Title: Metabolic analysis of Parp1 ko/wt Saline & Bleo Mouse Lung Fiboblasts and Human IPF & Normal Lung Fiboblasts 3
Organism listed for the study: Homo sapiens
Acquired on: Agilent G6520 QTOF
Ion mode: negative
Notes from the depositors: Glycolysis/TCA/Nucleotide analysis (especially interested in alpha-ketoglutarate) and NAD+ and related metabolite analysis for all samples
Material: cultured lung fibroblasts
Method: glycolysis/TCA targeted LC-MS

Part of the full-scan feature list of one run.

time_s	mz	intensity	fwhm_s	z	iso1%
641	202.052	1.5e4	9	-	-
641	201.056	4.2e3	7	-	-
642	154.061	3.5e4	27	-	-
642	298.989	1.5e4	13	1	15
642	216.066	4.6e3	8	-	-
642	148.990	3.1e3	15	-	-
642	309.081	2.7e3	11	1	19
642	203.050	1.7e3	6	-	-
644	217.005	3.9e3	23	-	-
644	223.013	2.1e3	17	-	-
644	236.060	1.6e3	6	-	-
645	222.015	3.8e3	18	-	-
646	959.980	2.3e3	42	-	-
647	187.041	5.4e4	10	1	7
647	186.045	1.3e4	10	-	-
647	115.022	2.9e3	14	-	-
648	188.044	4.0e3	13	1	21
648	293.033	2.4e3	13	1	21
648	270.974	2.2e3	18	-	-
649	221.011	3.1e4	15	-	-
649	131.045	7.8e3	21	1	10
649	288.985	1.6e3	13	-	-
649	205.018	1.6e3	14	-	-
650	524.298	7.8e3	14	1	29
650	171.026	1.9e3	14	-	-
650	113.034	1.7e3	21	-	-
650	89.024	1.6e3	15	-	-
651	1010.025	2.9e4	14	1	25
651	214.048	1.9e4	23	-	-
651	201.040	1.7e3	6	-	-
658	137.035	3.3e3	14	-	-
660	965.999	2.5e4	17	-	-
660	190.072	4.6e3	12	-	-
660	181.049	2.3e3	13	-	-
663	160.061	3.0e3	12	-	-
665	189.040	3.0e3	13	-	-
667	199.072	1.9e3	13	-	-
669	322.076	2.9e3	13	1	20
672	218.103	8.7e4	15	1	11
672	254.079	7.2e3	14	1	11
672	959.983	2.1e3	83	-	-
672	157.122	1.9e3	238	-	-
673	437.211	1.9e3	11	-	-
680	128.034	1.4e5	16	1	7
681	185.994	2.6e3	19	-	-
683	340.106	1.9e3	15	-	-
692	249.033	2.7e3	24	-	-
693	146.045	1.4e4	14	1	7
693	185.021	3.5e3	13	-	-
698	192.033	4.7e3	14	-	-
701	217.082	5.4e3	14	-	-
705	187.072	1.3e4	12	1	11
708	256.236	2.0e3	239	-	-
709	173.056	2.5e3	13	-	-
710	217.003	4.7e3	246	-	-
716	135.029	7.3e3	18	1	7
736	181.008	1.9e3	89	-	-
737	118.969	2.5e3	71	-	-
739	605.996	1.8e3	156	-	-
742	141.016	7.5e4	96	-	-
742	223.019	4.8e3	67	-	-
743	92.927	2.6e3	86	-	-
743	387.023	2.2e3	66	-	-
743	345.013	1.6e3	64	-	-
745	59.014	1.7e4	99	-	-
747	116.971	6.8e3	84	-	-
747	305.021	5.0e3	63	-	-
749	173.103	3.3e3	55	-	-
751	142.019	4.2e3	77	-	-
756	245.042	3.6e3	22	-	-
756	246.980	2.1e3	58	-	-
757	176.983	3.8e3	148	-	-
771	195.050	1.3e4	33	1	10
777	959.989	1.8e3	9	-	-
780	152.938	1.9e3	140	-	-
796	273.126	3.8e3	23	-	-
797	151.026	2.5e3	17	-	-
826	145.097	4.4e3	51	1	9
838	785.976	2.2e3	5	-	-
842	333.057	2.4e3	18	1	14
845	287.051	2.7e3	17	-	-
858	232.924	3.5e3	51	-	-
858	167.021	1.7e3	14	-	-
858	210.931	1.7e3	36	-	-
859	208.934	2.9e3	49	-	-
860	286.911	2.5e3	53	-	-
867	249.033	2.3e3	62	-	-
868	247.040	4.9e3	58	1	15
868	154.011	2.4e3	14	-	-
869	189.988	2.7e3	12	-	-
870	211.970	1.6e3	13	-	-
871	132.029	2.3e4	17	1	6
873	255.159	3.2e3	23	1	19
873	134.894	1.7e3	76	-	-
876	301.065	3.0e3	12	1	16
878	225.985	3.6e3	25	-	-
879	720.058	2.6e3	16	-	-
880	540.052	1.1e4	17	1	21
881	228.048	1.7e3	18	-	-
882	662.099	4.9e3	17	1	27
882	359.043	3.8e3	16	1	16
882	129.037	2.4e3	17	-	-
883	315.080	2.4e4	14	1	13
884	146.045	2.8e5	17	1	6
884	337.061	7.7e3	15	1	16
884	129.035	2.1e3	9	-	-
884	331.055	1.9e3	13	-	-
885	128.035	3.0e4	17	-	-
885	102.056	3.0e3	18	-	-
886	168.027	1.6e4	22	1	7
886	204.004	1.3e4	23	1	8
886	331.052	1.9e3	12	-	-
887	148.050	3.1e3	17	-	-
902	249.034	2.9e3	16	-	-
906	903.461	1.7e3	26	-	-
910	242.079	3.8e3	18	-	-
910	218.033	2.3e3	19	-	-
910	903.960	1.7e3	21	2	67
913	261.058	1.7e3	37	-	-
914	168.041	7.5e3	20	-	-
914	256.235	1.7e3	44	-	-
922	247.040	5.5e3	92	-	-
922	249.035	2.9e3	43	-	-
923	959.992	2.5e3	40	-	-
925	288.908	1.7e3	46	-	-
944	288.120	8.7e3	12	1	18
944	78.959	3.0e3	15	-	-
944	197.970	2.9e3	13	-	-
945	140.011	2.0e4	15	-	-
945	274.102	3.0e3	14	-	-
946	217.992	1.8e3	11	-	-
949	304.114	9.3e3	13	1	17
955	249.038	2.7e3	6	-	-
957	288.909	1.7e3	43	-	-
959	959.989	1.9e3	23	1	23
961	286.911	3.4e3	77	-	-
961	210.931	2.8e3	84	1	13
965	208.934	5.9e3	87	-	-
967	232.924	5.0e3	71	-	-
981	143.045	2.5e3	9	-	-
981	309.076	2.1e3	13	-	-
982	306.076	2.3e5	16	1	13
982	328.058	1.6e4	18	1	15
982	272.088	9.1e3	17	1	16
984	635.139	5.1e3	13	1	32
984	288.065	1.7e3	20	-	-
985	344.031	5.8e3	19	-	-
985	386.016	2.0e3	19	-	-
988	311.185	7.7e3	15	1	21
991	295.043	2.4e3	12	-	-
994	641.209	1.7e3	17	1	36
998	203.066	2.1e3	14	-	-
999	328.113	4.8e4	14	1	17
999	217.082	3.2e3	14	-	-
1001	959.988	2.0e3	14	-	-
1002	526.163	1.6e4	15	1	31
1002	305.098	1.8e3	15	-	-
1002	245.108	1.6e3	8	-	-
1005	309.105	3.7e3	12	1	27
1005	261.070	3.3e3	12	1	13
1005	247.044	2.2e3	8	-	-
1005	189.056	2.1e3	7	-	-
1006	78.959	2.1e3	13	-	-
1007	188.056	3.9e3	12	-	-
1007	218.066	2.4e3	12	-	-
1008	307.111	2.6e4	13	1	21
1008	210.027	5.5e3	14	-	-
1008	174.041	5.2e3	11	-	-
1008	253.072	1.6e3	10	-	-
1009	229.135	5.4e3	13	1	19
1009	289.101	5.3e3	13	1	28
1009	333.093	1.8e3	13	-	-
1011	187.097	2.6e3	13	-	-
1013	613.137	2.5e3	15	1	32
1013	145.052	1.7e3	16	-	-
1014	147.030	2.3e3	17	-	-
1016	71.014	2.7e3	13	-	-
1017	133.014	5.5e4	15	1	6
1017	115.003	1.1e4	14	1	7
1018	117.019	3.3e3	14	-	-
1020	173.082	1.9e3	15	-	-
1022	286.969	2.3e3	14	-	-
1022	300.047	1.7e3	23	-	-
1023	112.040	2.6e3	17	-	-
1025	229.011	2.7e4	13	1	7
1025	236.987	4.4e3	20	1	17
1025	314.966	2.0e3	7	-	-
1026	171.005	6.1e3	13	1	9
1026	138.977	4.0e3	13	-	-
1026	314.962	1.7e3	16	-	-
1027	96.968	6.1e3	22	-	-
1027	459.030	2.3e3	11	-	-
1028	306.990	1.7e3	12	-	-
1028	316.976	1.6e3	11	-	-
1029	289.032	4.4e3	16	-	-
1030	353.048	4.5e4	15	1	21
1030	265.041	1.7e4	15	-	-
1030	171.065	5.0e3	15	-	-
1030	260.025	2.0e3	16	-	-
1031	326.978	6.7e3	10	1	10
1031	363.010	3.3e3	11	-	-
1031	154.950	2.3e3	10	-	-
1033	259.021	2.4e4	18	-	-
1033	127.075	1.8e3	13	-	-
1034	356.989	5.0e3	12	-	-
1035	785.981	3.2e3	5	-	-
1035	807.988	2.1e3	85	-	-
1036	174.940	3.5e3	10	-	-
1036	252.914	3.1e3	13	1	17
1036	628.054	2.8e3	16	1	31
1036	784.146	1.7e3	15	1	49
1037	644.029	2.1e3	14	1	22
1037	256.236	1.8e3	205	-	-
1038	302.532	2.1e3	15	-	-
1039	606.072	4.5e4	13	1	20
1040	322.043	5.6e3	13	-	-
1041	603.001	1.6e3	13	-	-
1042	565.045	2.5e4	12	1	19
1042	664.115	6.2e3	13	1	25
1042	288.949	3.7e3	11	-	-
1042	587.027	2.1e3	14	1	28
1044	241.144	3.1e3	19	-	-
1045	255.113	5.0e3	11	1	20
1045	333.090	4.4e3	12	1	24
1045	425.079	4.0e3	13	1	22
1049	346.054	4.8e4	14	1	14
1050	404.013	2.5e3	13	1	28
1051	216.998	3.5e3	8	-	-
1051	419.985	1.6e3	12	-	-
1052	165.018	5.1e3	12	1	13
1053	323.027	2.5e4	14	1	11
1054	121.029	5.1e3	13	1	11
1054	232.924	3.3e3	13	-	-
1055	959.991	2.1e3	35	-	-
1062	112.936	2.0e3	12	-	-
1064	605.997	1.8e3	122	-	-
1067	174.946	1.1e4	19	-	-
1067	176.937	2.4e3	11	-	-
1068	234.913	3.1e3	15	-	-
1068	216.926	1.9e3	14	-	-
1068	312.892	1.8e3	11	-	-
1069	154.941	3.4e3	14	-	-
1069	194.944	1.7e3	14	-	-
1070	217.002	3.8e3	122	-	-
1070	96.969	2.7e3	17	-	-
1071	134.864	1.8e3	33	-	-
1083	286.911	2.8e3	70	1	23
1084	706.992	1.9e3	57	-	-
1085	959.992	2.9e3	6	-	-
1085	134.865	2.8e3	20	-	-
1093	134.893	1.2e4	17	-	-
1093	194.905	7.1e3	15	-	-
1094	611.142	1.0e4	15	1	26
1094	136.890	4.0e3	12	-	-
1102	134.865	4.5e3	96	-	-
1103	136.888	2.2e3	11	-	-
1104	362.049	8.9e3	15	-	-
1110	457.156	2.2e4	14	1	22
1112	247.041	3.6e3	43	-	-
1112	261.062	1.9e3	24	-	-
1115	261.067	2.1e3	14	-	-
1120	249.034	2.0e3	68	-	-
1123	232.923	4.7e3	74	-	-
1123	247.041	4.0e3	31	-	-
1124	208.933	5.9e3	70	-	-
1126	347.038	1.0e4	15	1	13
1128	343.071	3.7e3	20	-	-
1130	210.929	2.8e3	69	-	-
1134	296.998	1.8e3	12	-	-
1136	275.016	1.2e4	14	-	-
1136	959.989	1.8e3	36	-	-
1136	258.919	1.7e3	55	-	-
1137	312.971	2.1e3	16	-	-
1137	136.862	1.7e3	39	-	-
1138	134.890	2.2e3	8	-	-
1145	132.867	3.8e3	108	-	-
1145	411.076	1.7e3	22	1	25
1146	271.998	1.7e3	12	-	-
1147	294.992	7.0e3	22	1	16
1147	301.012	3.6e3	22	-	-
1148	191.019	9.5e4	18	1	8
1148	116.025	6.2e3	19	-	-
1149	197.039	5.3e4	18	-	-
1149	111.008	5.3e3	18	1	13
1149	293.996	1.7e3	22	-	-
1149	134.036	1.7e3	16	-	-
1152	196.035	1.6e3	15	-	-
1155	173.005	3.4e3	26	-	-
1156	184.985	5.7e3	16	1	6
1157	579.025	7.3e3	13	-	-
1157	129.019	3.2e3	23	-	-
1162	134.891	2.4e3	37	-	-
1165	286.909	2.1e3	7	-	-
1170	402.009	4.7e3	14	-	-
1182	174.953	1.6e3	39	-	-
1191	402.993	1.1e4	16	1	14
1193	463.975	5.3e3	16	1	21
1193	440.949	2.0e3	14	-	-
1194	426.020	4.0e4	15	1	12
1194	441.039	4.6e3	16	-	-
1195	448.003	2.4e3	14	-	-
1196	440.130	3.3e3	16	-	-
1198	959.985	2.0e3	22	-	-
1210	249.036	2.2e3	141	-	-
1215	247.040	5.0e3	152	-	-
1220	368.997	2.4e3	13	-	-
1221	302.051	6.6e3	15	1	17
1221	240.051	1.9e3	16	-	-
1223	320.061	1.3e4	15	1	13
1226	338.988	2.9e4	15	1	7
1226	376.943	7.0e3	15	-	-
1228	339.990	2.4e3	15	-	-
1229	360.970	2.7e3	15	-	-
1240	248.970	1.7e3	30	-	-
1244	442.015	9.3e3	15	1	15
1247	288.908	1.6e3	42	-	-
1251	132.936	1.6e3	43	-	-
1266	261.057	1.6e3	128	-	-
1268	174.957	1.7e3	12	-	-
1268	248.972	1.7e3	96	-	-
1281	481.975	6.2e3	14	-	-
1285	258.921	3.7e3	92	-	-
1288	173.957	1.9e3	157	-	-
1288	706.993	1.7e3	160	-	-
1290	288.907	1.7e3	46	-	-
1291	312.906	1.8e3	43	-	-
1298	691.974	1.6e3	247	-	-
1300	520.915	3.7e3	16	1	16
1301	402.993	4.3e3	15	-	-
1302	482.959	1.6e4	16	1	14
1306	306.075	2.5e3	25	1	14
1307	427.021	1.7e3	17	-	-
1308	565.932	2.1e3	14	-	-
1310	505.986	5.8e4	16	1	14
1310	543.942	1.2e4	17	1	16
1310	581.903	1.7e3	16	1	24
1311	426.020	1.1e4	17	-	-
1311	527.968	4.2e3	17	1	16
1311	194.905	2.0e3	29	-	-
1320	174.954	2.3e3	152	-	-
1322	249.036	1.8e3	138	-	-
1328	286.911	3.7e3	291	-	-
1331	232.924	7.1e3	453	-	-
1336	173.958	2.1e3	17	-	-
1341	959.992	2.2e3	12	-	-
1341	288.909	2.0e3	50	-	-
1349	210.930	4.3e3	454	-	-
1362	521.981	9.1e3	17	-	-
1362	559.936	1.8e3	18	-	-
1363	442.015	2.7e3	16	-	-
1404	174.957	2.3e3	6	-	-
1429	780.026	1.6e3	336	-	-
1437	136.936	3.3e3	342	-	-
1439	312.907	2.7e3	270	-	-
1449	288.908	1.6e3	58	-	-
1458	336.897	2.8e3	266	-	-
1466	1062.017	3.0e3	173	-	-
1466	959.993	2.9e3	7	-	-
1466	881.023	2.8e3	617	1	22
1477	330.916	2.8e3	250	-	-
1478	258.920	5.3e3	276	-	-
1490	283.265	2.6e3	12	1	30
1502	174.954	2.9e3	102	-	-
1510	174.956	2.7e3	28	-	-
1530	959.994	3.1e3	7	-	-
1530	807.989	2.1e3	15	-	-
1532	247.040	4.2e3	299	-	-
1533	174.956	2.4e3	39	-	-
1534	208.934	8.4e3	459	-	-
1566	288.908	1.6e3	71	-	-
1571	249.036	1.8e3	127	-	-
1572	174.955	2.5e3	33	-	-
1573	330.916	2.6e3	31	-	-
1578	336.898	2.2e3	24	-	-
1599	173.957	3.1e3	294	-	-
1599	959.998	2.1e3	9	-	-
1604	172.957	2.3e4	408	-	-
1606	154.946	1.2e4	359	-	-
1609	174.957	2.5e3	32	-	-
1609	155.946	1.6e3	69	-	-
1624	487.282	1.9e3	57	-	-
1626	281.247	1.6e3	22	-	-
1627	235.180	2.3e3	105	-	-
1629	241.216	2.1e3	105	-	-
1630	293.178	1.8e3	75	-	-
1632	311.168	6.6e3	47	1	27
1633	256.236	5.1e3	124	-	-
1638	293.176	1.8e3	7	-	-
1648	960.000	2.1e3	8	-	-
1651	959.986	1.6e3	43	-	-
1671	807.989	1.8e3	196	-	-
1683	293.177	1.6e3	34	-	-
1696	605.997	1.7e3	107	-	-
1700	286.911	2.4e3	77	-	-
1704	261.057	2.9e3	101	1	20
1705	959.986	3.1e3	28	-	-
1736	261.057	2.9e3	27	-	-
1766	293.177	1.6e3	117	-	-
1768	241.216	2.2e3	276	-	-
1771	258.920	1.8e3	154	-	-
